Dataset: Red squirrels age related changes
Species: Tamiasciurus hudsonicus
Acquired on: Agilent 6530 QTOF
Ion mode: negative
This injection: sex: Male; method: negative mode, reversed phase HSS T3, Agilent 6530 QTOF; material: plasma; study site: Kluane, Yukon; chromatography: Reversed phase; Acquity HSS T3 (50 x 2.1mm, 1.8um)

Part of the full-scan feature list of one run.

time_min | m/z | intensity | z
20.57 | 395.200 | 1.9e3 | -
20.59 | 343.192 | 3.4e3 | 1
20.59 | 522.112 | 1.4e3 | -
20.59 | 815.567 | 6.3e3 | 1
20.59 | 465.238 | 5.8e3 | 1
20.59 | 811.500 | 3.8e3 | 1
20.59 | 604.325 | 2.3e3 | 1
20.59 | 439.190 | 1.5e3 | -
20.60 | 543.258 | 2.7e3 | 1
20.60 | 837.548 | 2.1e3 | 1
20.60 | 532.143 | 2.0e3 | -
20.60 | 537.238 | 1.9e3 | 1
20.60 | 367.249 | 1.5e3 | -
20.61 | 570.297 | 2.4e3 | 1
20.61 | 136.892 | 1.5e3 | -
20.62 | 651.375 | 3.5e3 | 1
20.62 | 623.378 | 2.7e3 | 1
20.64 | 566.278 | 2.0e3 | -
20.64 | 243.196 | 2.2e3 | 1
20.65 | 341.233 | 2.1e3 | 1
20.67 | 242.946 | 1.7e3 | -
20.69 | 335.222 | 3.1e3 | -
20.69 | 311.216 | 1.5e3 | -
20.70 | 427.262 | 4.6e3 | 1
20.70 | 459.272 | 3.9e3 | 1
20.70 | 134.890 | 2.7e3 | -
20.70 | 209.117 | 2.0e3 | -
20.70 | 483.246 | 1.5e3 | -
20.75 | 543.166 | 5.6e3 | 1
20.76 | 345.187 | 2.1e3 | -
20.77 | 377.201 | 2.4e3 | -
20.77 | 255.823 | 1.7e3 | -
20.78 | 215.870 | 1.7e3 | -
20.79 | 251.165 | 1.8e3 | -
20.80 | 373.223 | 3.6e3 | 1
20.80 | 335.223 | 3.4e3 | 1
20.80 | 269.840 | 1.5e3 | -
20.81 | 582.340 | 4.8e3 | 1
20.81 | 459.263 | 2.0e3 | -
20.82 | 580.325 | 6.3e3 | 1
20.82 | 471.242 | 3.9e3 | -
20.82 | 257.210 | 1.6e3 | -
20.83 | 444.333 | 2.6e3 | -
20.84 | 437.288 | 4.4e3 | 1
20.84 | 570.296 | 1.6e3 | 1
20.84 | 609.364 | 1.4e3 | 1
20.85 | 253.181 | 3.9e3 | 1
20.85 | 606.342 | 1.6e3 | -
20.86 | 164.926 | 1.9e3 | -
20.87 | 315.197 | 4.1e3 | -
20.87 | 425.197 | 1.5e3 | -
20.88 | 315.253 | 8.8e3 | -
20.88 | 242.945 | 2.1e3 | -
20.89 | 365.233 | 3.1e3 | 1
20.89 | 457.208 | 1.9e3 | 1
20.90 | 129.936 | 2.0e3 | -
20.92 | 175.023 | 2.7e3 | -
20.92 | 381.229 | 1.6e3 | -
20.92 | 289.122 | 1.5e3 | -
20.97 | 582.340 | 3.2e3 | 1
20.97 | 481.274 | 2.5e3 | 1
20.97 | 483.251 | 2.4e3 | -
20.97 | 454.257 | 2.1e3 | 1
20.97 | 513.285 | 1.9e3 | 1
20.99 | 144.923 | 5.1e3 | -
20.99 | 102.956 | 2.3e3 | -
21.00 | 329.233 | 1.9e3 | -
21.01 | 606.341 | 2.5e3 | 1
21.02 | 241.180 | 3.4e3 | 1
21.02 | 301.157 | 1.7e3 | -
21.03 | 313.237 | 5.1e3 | 1
21.03 | 291.196 | 4.0e3 | 1
21.03 | 173.926 | 2.5e3 | -
21.03 | 269.213 | 1.6e3 | -
21.03 | 381.227 | 1.5e3 | 1
21.04 | 134.864 | 1.9e3 | -
21.04 | 604.325 | 1.9e3 | 1
21.05 | 365.231 | 1.8e3 | 1
21.08 | 580.325 | 2.9e3 | 1
21.08 | 523.327 | 1.9e3 | -
21.09 | 361.223 | 8.1e3 | 1
21.09 | 602.310 | 1.9e3 | 1
21.09 | 513.297 | 1.5e3 | 1
21.10 | 413.254 | 3.1e3 | 1
21.11 | 376.226 | 8.1e3 | -
21.11 | 379.249 | 4.4e3 | 1
21.11 | 913.478 | 2.2e3 | 1
21.11 | 377.246 | 1.9e3 | -
21.12 | 335.224 | 5.9e3 | 1
21.12 | 473.275 | 2.6e3 | 1
21.12 | 403.223 | 2.0e3 | 1
21.14 | 293.212 | 5.2e3 | -
21.14 | 405.237 | 2.8e3 | 1
21.14 | 415.268 | 2.1e3 | 1
21.16 | 229.180 | 1.5e3 | -
21.19 | 295.226 | 1.9e3 | -
21.20 | 381.229 | 3.6e3 | 1
21.23 | 335.226 | 2.7e3 | -
21.24 | 376.215 | 2.3e3 | -
21.24 | 595.383 | 4.1e3 | 1
